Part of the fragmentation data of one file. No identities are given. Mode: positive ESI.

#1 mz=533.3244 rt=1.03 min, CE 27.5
m/z,intensità
462.267,100

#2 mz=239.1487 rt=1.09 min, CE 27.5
m/z,intensità
89.060,100
133.086,44
239.147,7

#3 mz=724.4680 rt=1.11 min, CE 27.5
m/z,intensità
89.059,100
133.086,49

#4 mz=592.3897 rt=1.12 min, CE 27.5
m/z,intensità
68.998,28
69.023,30
69.038,31
89.059,100
133.086,70

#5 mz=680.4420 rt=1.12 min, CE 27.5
m/z,intensità
89.059,100
99.080,22
133.086,52

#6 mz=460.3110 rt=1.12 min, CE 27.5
m/z,intensità
89.059,100
133.086,71

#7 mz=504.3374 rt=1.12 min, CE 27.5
m/z,intensità
89.059,100
99.080,31
133.086,80

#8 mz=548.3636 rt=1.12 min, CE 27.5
m/z,intensità
68.956,39
69.162,37
89.059,100
133.086,60

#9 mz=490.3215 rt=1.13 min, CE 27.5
m/z,intensità
133.085,100

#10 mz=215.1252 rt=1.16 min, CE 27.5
m/z,intensità
187.123,3
215.125,100

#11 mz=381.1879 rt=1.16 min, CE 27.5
m/z,intensità
86.096,61
136.062,100

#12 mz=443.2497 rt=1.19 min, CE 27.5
m/z,intensità
68.914,28
86.096,100
142.086,41
227.102,55
